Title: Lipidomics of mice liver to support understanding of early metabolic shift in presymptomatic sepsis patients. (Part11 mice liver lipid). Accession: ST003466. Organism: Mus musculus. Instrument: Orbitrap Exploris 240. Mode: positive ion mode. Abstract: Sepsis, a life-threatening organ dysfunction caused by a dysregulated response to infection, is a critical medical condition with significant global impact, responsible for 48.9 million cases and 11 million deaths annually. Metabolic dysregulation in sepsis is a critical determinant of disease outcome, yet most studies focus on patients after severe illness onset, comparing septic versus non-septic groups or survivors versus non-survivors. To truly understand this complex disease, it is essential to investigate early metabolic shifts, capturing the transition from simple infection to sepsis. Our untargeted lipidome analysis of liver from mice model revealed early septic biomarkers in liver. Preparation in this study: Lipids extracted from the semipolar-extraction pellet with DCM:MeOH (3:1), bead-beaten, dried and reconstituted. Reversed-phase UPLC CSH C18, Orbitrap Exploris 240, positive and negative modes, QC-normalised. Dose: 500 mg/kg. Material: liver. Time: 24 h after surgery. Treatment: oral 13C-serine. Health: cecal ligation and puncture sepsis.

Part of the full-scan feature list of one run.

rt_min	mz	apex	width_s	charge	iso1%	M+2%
0.88	299.062	1.9e6	3	1	20	12
0.88	337.075	1.8e6	4	1	23	13
0.88	506.267	1.4e6	3	1	29	33
0.88	225.043	1.3e6	3	-	-	-
0.88	433.178	1.1e6	3	1	32	35
0.88	224.062	1.1e6	3	1	6	-
0.88	225.060	8.2e5	3	-	-	-
0.88	567.364	6.1e5	3	1	29	-
0.88	298.082	5.7e5	3	-	-	-
0.88	281.051	5.0e5	3	-	-	-
0.88	315.093	4.4e5	3	1	23	-
0.88	299.078	4.1e5	3	-	-	-
0.88	227.022	3.3e5	3	-	-	-
0.88	450.204	3.0e5	3	1	24	27
0.89	266.150	1.2e6	3	1	13	-
0.89	210.087	1.0e6	3	1	11	-
0.89	704.515	4.9e5	5	1	36	-
0.89	478.236	3.3e5	3	1	28	22
0.89	542.324	3.3e5	3	-	-	-
0.90	660.489	5.4e5	5	1	42	8
0.91	616.463	6.9e5	5	1	33	6
0.91	478.322	4.9e5	3	1	43	-
0.92	572.437	7.4e5	5	1	29	7
0.92	428.389	4.2e5	4	1	28	-
0.93	518.324	1.5e6	5	1	30	-
0.93	528.411	7.1e5	5	1	29	7
0.96	484.384	6.6e5	7	1	26	-
0.98	440.358	6.3e5	5	1	27	-
0.98	762.557	4.6e5	4	1	41	-
0.98	503.114	4.5e5	3	1	28	-
0.98	447.099	2.8e5	4	1	40	-
0.99	590.322	1.4e6	3	1	40	12
0.99	652.292	7.3e5	3	1	32	-
0.99	718.531	5.6e5	5	1	45	-
0.99	396.332	5.2e5	5	1	19	-
0.99	510.168	5.1e5	5	1	43	24
0.99	425.775	4.0e5	4	2	40	-
1.00	850.542	8.2e5	5	1	43	17
1.00	442.295	5.0e5	3	1	37	-
1.01	674.505	6.9e5	5	1	36	-
1.02	430.404	1.4e6	3	1	29	-
1.02	224.128	1.1e6	78	-	-	-
1.02	630.479	9.8e5	3	1	26	-
1.02	548.275	7.6e5	3	-	-	-
1.02	564.240	5.7e5	3	-	-	-
1.02	472.343	3.2e5	3	-	-	-
1.03	586.453	8.4e5	4	1	37	-
1.03	566.322	7.8e5	3	-	-	-
1.03	418.353	4.9e5	4	-	-	-
1.03	355.284	4.5e5	10	-	-	-
1.03	385.274	3.7e5	6	-	-	-
1.04	275.201	1.0e6	4	-	-	-
1.05	446.399	4.9e5	3	-	-	-
1.05	781.982	4.6e5	6	2	78	-
1.05	227.451	3.5e5	4	-	-	-
1.06	227.022	2.3e6	3	-	-	-
1.06	248.059	2.1e6	3	-	-	-
1.06	282.051	2.0e6	3	-	-	-
1.06	448.186	1.8e6	4	1	37	19
1.06	570.355	1.8e6	3	1	51	-
1.06	542.322	1.6e6	3	1	27	-
1.06	406.138	1.3e6	3	-	-	-
1.06	207.032	1.2e6	3	-	-	-
1.06	494.324	1.1e6	5	1	35	-
1.06	226.042	1.1e6	3	-	-	-
1.06	283.047	1.1e6	3	-	-	-
1.06	283.030	9.9e5	3	-	-	-
1.06	420.154	9.3e5	3	1	29	-
1.06	542.426	8.9e5	5	1	42	-
1.06	604.292	8.4e5	3	-	-	-
1.06	227.040	7.6e5	3	-	-	-
1.06	203.086	7.6e5	5	-	-	-
1.06	250.038	7.3e5	3	-	-	-
1.06	393.107	6.6e5	3	-	-	-
1.06	407.139	5.7e5	3	-	-	-
1.06	478.177	5.7e5	4	-	-	-
1.06	558.296	4.9e5	3	-	-	-
1.06	229.002	4.6e5	4	-	-	-
1.06	473.064	3.6e5	3	-	-	-
1.06	249.058	3.4e5	3	-	-	-
1.06	232.928	3.1e5	36	-	-	-
1.08	448.342	1.9e6	3	1	27	-
1.08	341.109	7.2e5	3	-	-	-
1.08	322.078	7.0e5	3	-	-	-
1.08	549.045	5.4e5	4	-	-	-
1.09	498.400	8.0e5	5	1	30	-
1.09	564.295	5.0e5	3	-	-	-
1.09	620.358	4.3e5	3	-	-	-
1.09	524.275	3.6e5	2	-	-	-
1.10	454.374	7.6e5	5	1	27	-
1.10	335.279	3.8e5	9	-	-	-
1.10	732.547	3.0e5	4	1	33	-
1.11	478.293	3.6e6	4	1	27	5
1.11	424.342	2.4e6	3	1	24	-
1.12	528.309	4.5e5	3	-	-	-
1.12	395.277	3.2e5	5	-	-	-
1.12	291.253	2.8e5	3	-	-	-
1.13	410.348	5.5e5	5	1	29	-
1.14	482.324	3.7e5	3	1	24	-
1.14	644.495	2.9e5	6	1	42	-
